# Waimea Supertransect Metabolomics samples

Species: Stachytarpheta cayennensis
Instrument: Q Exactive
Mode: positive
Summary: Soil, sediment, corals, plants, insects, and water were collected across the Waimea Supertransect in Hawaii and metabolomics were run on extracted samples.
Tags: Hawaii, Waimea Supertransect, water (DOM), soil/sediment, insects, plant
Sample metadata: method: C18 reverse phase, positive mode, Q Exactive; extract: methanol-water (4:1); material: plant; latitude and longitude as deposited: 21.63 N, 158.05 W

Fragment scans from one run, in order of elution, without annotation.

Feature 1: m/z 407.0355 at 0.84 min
117.040[5]
119.019[4]
127.024[5]
145.035[14]
157.071[3]
185.066[8]
189.024[6]
195.050[15]
211.045[5]
213.061[9]
215.016[100]
239.040[9]
257.050[6]
283.029[3]
301.040[3]
371.009[3]

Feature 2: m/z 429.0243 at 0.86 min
103.013[7]
132.987[51]
147.003[6]
236.998[100]

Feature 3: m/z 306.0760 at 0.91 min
85.029[8]
126.037[9]
144.048[61]
174.039[100]
306.077[22]

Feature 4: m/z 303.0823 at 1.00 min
76.901[19]
140.034[86]
141.038[59]
141.054[61]
152.966[19]
170.912[19]
175.941[59]
193.951[100]
243.930[42]

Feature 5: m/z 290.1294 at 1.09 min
84.960[6]
124.991[6]
128.071[2]
143.001[12]
157.975[3]
161.012[9]
173.127[2]
174.900[4]
193.864[2]
205.003[8]
220.906[3]
221.003[3]
223.013[6]
248.900[5]
248.994[10]
266.911[3]
267.002[3]
290.129[100]

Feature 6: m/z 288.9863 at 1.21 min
84.961[3]
85.029[5]
90.977[28]
127.039[100]
136.991[13]
155.002[23]
173.012[8]
180.981[13]
186.991[7]
198.991[9]
217.002[4]
219.899[4]
220.934[10]
237.908[12]
260.994[4]
265.903[4]
279.003[7]

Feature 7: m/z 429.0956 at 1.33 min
118.972[6]
120.987[5]
132.987[3]
147.039[10]
161.018[52]
175.034[8]
191.029[11]
229.101[7]
237.000[5]
237.034[100]

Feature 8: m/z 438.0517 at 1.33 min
90.948[49]
131.951[20]
161.961[21]
173.997[24]
176.013[20]
194.024[33]
203.000[31]
219.968[37]
220.003[100]
228.045[20]
245.982[25]
246.990[21]
247.998[22]
259.998[22]
290.045[40]
319.946[22]
319.983[67]
321.998[28]

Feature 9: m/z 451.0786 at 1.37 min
120.988[6]
154.969[8]
161.018[23]
187.033[5]
197.016[31]
197.047[5]
201.012[6]
215.053[9]
237.035[11]
241.038[5]
259.017[100]
259.048[7]
269.094[12]
277.059[11]
341.079[3]

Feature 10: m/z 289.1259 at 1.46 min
75.973[1]
84.960[4]
90.977[27]
122.955[1]
143.882[1]
149.955[1]
155.002[2]
180.981[2]
181.919[1]
219.898[3]
220.906[1]
220.914[1]
220.934[11]
237.908[13]
238.914[1]
255.920[2]
265.903[3]
289.126[100]

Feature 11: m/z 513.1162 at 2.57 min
95.086[4]
203.052[3]
219.138[6]
229.123[3]
233.042[5]
247.134[5]
337.089[100]
337.124[7]
445.131[83]

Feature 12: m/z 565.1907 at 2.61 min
96.911[3]
156.902[3]
185.044[3]
205.048[6]
219.064[7]
281.035[4]
389.179[58]
403.139[7]
445.132[36]
491.169[3]
507.805[3]
514.403[3]
519.061[4]
565.195[100]

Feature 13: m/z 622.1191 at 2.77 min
177.055[18]
191.070[18]
195.065[11]
209.081[100]
209.961[6]
233.982[6]
235.977[8]
263.971[16]
275.992[44]
277.000[35]
287.993[6]
307.998[41]
311.993[5]
322.013[6]
378.024[9]
396.035[15]
410.029[46]
622.117[7]

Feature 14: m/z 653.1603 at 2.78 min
98.976[9]
158.997[37]
185.012[24]
201.007[18]
219.017[61]
237.027[20]
261.028[100]
279.038[91]
321.049[62]
363.059[15]
385.081[19]
411.198[49]
451.090[12]
469.100[23]
479.085[10]
487.114[15]
511.111[13]
607.153[54]

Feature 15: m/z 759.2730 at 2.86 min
149.060[16]
159.044[18]
177.055[45]
191.070[100]
195.065[18]
209.081[50]

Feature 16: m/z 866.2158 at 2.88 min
177.055[16]
191.070[29]
195.065[11]
209.081[100]
235.976[14]
263.971[31]
275.992[12]
294.002[14]
298.014[9]
304.003[12]
307.997[77]
312.028[11]
321.006[8]
322.014[21]
340.024[16]
410.029[83]
442.058[9]
520.087[22]

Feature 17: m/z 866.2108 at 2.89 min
149.060[8]
177.054[19]
191.070[35]
195.066[11]
209.081[100]
235.977[13]
263.971[32]
266.996[11]
268.004[8]
275.993[14]
294.004[17]
304.005[16]
307.998[77]
322.013[17]
340.022[15]
410.030[87]
442.057[9]
520.089[21]

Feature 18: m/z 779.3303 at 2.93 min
301.126[11]
373.183[100]
429.136[18]

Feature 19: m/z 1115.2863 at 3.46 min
85.029[5]
97.029[4]
121.029[23]
145.028[4]
163.039[71]
269.045[4]
287.055[4]
289.071[4]
315.050[18]
325.091[16]
451.102[38]
469.113[100]
609.125[9]
627.133[11]
645.145[8]

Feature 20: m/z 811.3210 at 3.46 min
163.075[13]
167.071[21]
181.049[31]
195.065[10]
235.097[15]
317.085[30]
359.058[10]
361.076[13]
395.080[22]
397.094[12]
416.142[9]
439.227[10]
441.240[10]
601.281[22]
603.204[65]
617.277[12]
793.303[15]
811.321[100]

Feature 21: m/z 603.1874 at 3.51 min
133.065[3]
163.076[3]
185.042[3]
195.065[13]
203.052[3]
217.047[11]
259.097[3]
289.069[4]
319.081[4]
361.089[38]
379.100[18]
395.204[3]
423.234[14]
425.250[36]
440.144[4]
441.154[6]
441.245[5]
603.190[100]

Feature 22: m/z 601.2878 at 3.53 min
119.011[17]
137.021[7]
177.055[9]
178.059[4]
181.011[18]
195.065[27]
196.069[9]
203.053[4]
209.081[31]
210.084[18]
293.042[18]
313.053[8]
331.063[33]
421.220[7]
423.235[27]
425.250[11]
439.231[4]
601.284[100]

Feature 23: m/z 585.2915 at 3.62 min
201.037[15]
203.053[59]
259.096[2]
405.225[36]
407.240[18]
423.234[2]
585.288[100]

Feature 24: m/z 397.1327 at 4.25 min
131.049[4]
159.044[37]
175.039[4]
189.055[20]
190.062[11]
191.070[100]
215.052[5]
223.094[7]
365.102[10]

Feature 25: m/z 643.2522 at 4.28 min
131.049[9]
163.075[20]
167.070[30]
169.011[20]
181.049[63]
191.070[71]
225.075[11]
233.081[8]
235.042[30]
235.097[7]
263.092[11]
287.199[7]
303.194[6]
431.204[40]
433.220[26]
449.215[14]
497.238[7]
643.248[100]

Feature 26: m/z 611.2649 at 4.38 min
81.071[4]
95.086[4]
107.086[8]
163.076[4]
169.011[14]
201.038[9]
203.053[36]
215.016[13]
215.052[6]
257.152[11]
405.224[18]
407.240[19]
431.204[67]
433.220[11]
437.214[6]
465.246[38]
593.221[10]
611.263[100]

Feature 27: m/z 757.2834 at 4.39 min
185.042[2]
201.037[2]
203.053[8]
245.063[2]
259.079[9]
271.060[5]
273.183[3]
275.073[5]
331.063[23]
333.079[4]
359.058[2]
361.074[2]
377.070[1]
387.215[4]
535.091[3]
577.225[1]
739.279[14]
757.288[100]

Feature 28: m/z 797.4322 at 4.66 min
81.070[5]
89.994[4]
93.071[5]
97.029[5]
195.893[5]
273.699[5]
300.365[5]
302.033[5]
443.187[6]
487.213[12]
551.280[11]
604.456[5]
746.198[5]
779.412[6]
797.430[100]

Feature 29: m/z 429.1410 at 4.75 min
159.044[27]
161.060[7]
175.039[6]
189.055[26]
190.063[27]
191.070[100]
193.086[5]
217.047[8]
221.081[24]
277.085[3]
319.096[4]
337.106[4]
347.093[5]
365.102[20]
397.128[23]
429.136[58]

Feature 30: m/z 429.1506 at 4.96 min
131.049[3]
159.044[23]
161.060[5]
175.039[6]
189.055[23]
190.063[25]
191.070[100]
217.047[13]
221.081[27]
337.108[4]
347.093[4]
365.103[21]
379.118[3]
397.129[25]

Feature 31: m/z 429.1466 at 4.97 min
159.044[21]
161.060[5]
189.055[23]
190.062[23]
191.070[100]
193.086[4]
217.047[12]
221.081[27]
249.074[4]
319.096[3]
337.107[4]
347.091[6]
365.102[20]
397.128[30]

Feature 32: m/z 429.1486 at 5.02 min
119.085[3]
159.044[31]
161.059[3]
175.038[3]
189.054[24]
190.062[25]
191.070[100]
193.086[5]
217.047[16]
221.081[30]
249.072[4]
305.079[3]
309.716[4]
319.096[5]
347.090[3]
365.101[28]
379.117[4]
397.127[37]

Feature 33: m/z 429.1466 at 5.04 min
131.049[4]
159.044[19]
161.059[5]
175.039[5]
189.055[25]
190.062[24]
191.070[100]
207.064[3]
217.047[17]
221.081[26]
249.074[3]
309.720[3]
347.087[4]
365.102[19]
397.128[32]

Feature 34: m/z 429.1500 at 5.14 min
131.049[3]
159.044[23]
161.060[6]
166.012[3]
175.039[4]
189.055[27]
190.063[24]
191.070[100]
193.086[5]
217.047[21]
221.081[26]
249.073[4]
347.091[6]
365.102[23]
397.128[32]

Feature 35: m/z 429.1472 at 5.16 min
159.044[25]
161.060[4]
175.038[3]
189.055[28]
190.062[20]
191.070[100]
193.085[4]
217.047[17]
221.081[26]
249.073[6]
309.742[3]
319.093[3]
347.092[4]
365.103[20]
379.118[4]
397.128[31]

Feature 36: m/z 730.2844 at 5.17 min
332.143[10]
333.151[100]
335.259[4]
376.165[3]
406.179[12]
493.005[3]
542.821[3]

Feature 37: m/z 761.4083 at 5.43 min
131.086[4]
195.918[3]
329.305[3]
344.839[3]
381.975[3]
469.205[19]
533.269[20]
644.779[4]
761.408[100]

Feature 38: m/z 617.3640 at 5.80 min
81.071[2]
119.087[2]
209.879[2]
307.151[5]
333.204[28]
343.102[3]
389.230[12]
462.415[2]
617.366[100]

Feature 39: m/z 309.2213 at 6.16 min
79.055[30]
81.070[34]
91.055[32]
93.070[72]
95.050[58]
95.086[47]
105.070[74]
107.086[60]
109.102[32]
119.086[77]
121.101[100]
131.085[42]
133.101[65]
143.085[33]
145.101[62]
157.101[46]
159.117[62]
309.220[57]

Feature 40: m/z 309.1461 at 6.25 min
90.977[10]
91.055[4]
93.070[8]
95.086[4]
107.086[11]
110.100[3]
117.945[4]
119.085[5]
121.101[11]
133.101[4]
221.907[9]
292.852[4]
309.146[100]

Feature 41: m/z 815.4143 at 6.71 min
76.049[5]
138.157[5]
255.098[6]
259.080[5]
267.088[5]
272.992[5]
273.108[30]
299.071[12]
370.756[5]
469.206[10]
519.290[13]
555.081[6]
644.354[5]
747.428[100]

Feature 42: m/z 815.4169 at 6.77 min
146.054[4]
259.080[7]
273.108[7]
299.072[10]
304.792[3]
324.747[3]
375.207[3]
469.205[18]
519.292[11]
747.429[100]

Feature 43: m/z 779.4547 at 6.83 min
91.039[3]
93.071[4]
97.030[4]
145.102[3]
206.248[4]
283.151[8]
309.739[4]
309.775[6]
309.807[4]
501.231[12]
519.292[25]
752.839[4]
779.453[100]

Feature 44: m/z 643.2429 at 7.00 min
439.142[3]
441.193[16]
467.170[8]
468.177[8]
469.184[6]
481.153[4]
496.169[18]
555.225[34]
583.219[100]
615.243[8]
643.245[81]

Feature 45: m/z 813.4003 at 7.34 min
168.022[4]
259.079[8]
271.092[4]
274.345[4]
299.073[7]
302.722[4]
309.828[6]
323.195[6]
408.136[4]
467.189[13]
495.302[5]
519.291[13]
559.281[9]
745.414[100]

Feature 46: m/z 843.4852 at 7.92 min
309.798[9]
309.830[9]
322.048[6]
347.182[9]
519.293[23]
565.262[11]
781.830[8]
843.485[100]

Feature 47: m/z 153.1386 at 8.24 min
79.997[1]
88.005[1]
89.003[16]
98.008[4]
100.015[1]
101.012[3]
112.018[5]
112.087[1]
115.964[1]
117.960[6]
118.968[1]
135.970[3]
140.976[2]
153.139[100]

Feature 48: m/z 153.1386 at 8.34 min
79.997[1]
88.005[1]
89.002[17]
92.006[1]
98.008[5]
100.015[2]
101.012[3]
111.092[1]
112.018[5]
112.087[1]
117.960[7]
118.968[1]
135.970[3]
140.975[2]
153.139[100]

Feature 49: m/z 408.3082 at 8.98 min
81.019[90]
94.027[40]
108.042[11]
117.842[3]
136.073[13]
137.081[4]
150.089[19]
164.105[14]
178.120[25]
192.136[11]
206.151[19]
221.175[30]
236.161[5]
248.161[5]
250.177[100]
266.173[35]
406.294[5]

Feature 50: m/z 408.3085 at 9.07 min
81.019[96]
94.027[39]
108.042[11]
122.058[8]
136.073[13]
150.089[15]
164.105[17]
178.121[13]
192.136[14]
206.152[11]
220.167[5]
221.175[26]
236.163[10]
248.162[6]
250.178[100]
266.173[30]
272.794[5]
406.299[5]

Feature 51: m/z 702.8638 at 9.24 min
90.977[36]
158.964[47]
226.951[100]
294.939[4]
362.925[19]

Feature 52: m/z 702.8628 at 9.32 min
90.977[41]
158.964[51]
226.951[100]
362.925[17]
430.914[4]

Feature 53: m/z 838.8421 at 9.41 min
90.977[23]
158.964[51]
226.951[100]
294.937[4]
362.926[24]
430.915[15]
491.804[3]

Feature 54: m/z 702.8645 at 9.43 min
90.977[41]
158.964[51]
226.951[100]
294.938[3]
362.926[18]
430.916[4]

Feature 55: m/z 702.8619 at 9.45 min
90.977[41]
158.964[44]
226.951[100]
294.939[5]
362.926[16]
430.915[5]

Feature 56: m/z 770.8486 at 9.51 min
90.977[38]
158.964[54]
226.951[100]
362.925[18]
430.915[8]

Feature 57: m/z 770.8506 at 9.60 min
90.977[37]
158.964[48]
226.952[100]
294.938[4]
362.926[18]
430.912[8]

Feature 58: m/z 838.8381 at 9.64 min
90.977[29]
158.964[41]
226.951[100]
294.939[5]
362.926[21]
430.913[18]

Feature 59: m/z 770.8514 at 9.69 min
90.977[34]
158.964[47]
226.951[100]
294.939[4]
362.926[20]
430.912[9]

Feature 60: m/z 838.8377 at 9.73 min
90.977[29]
158.964[46]
226.951[100]
294.939[4]
362.926[19]
430.914[17]
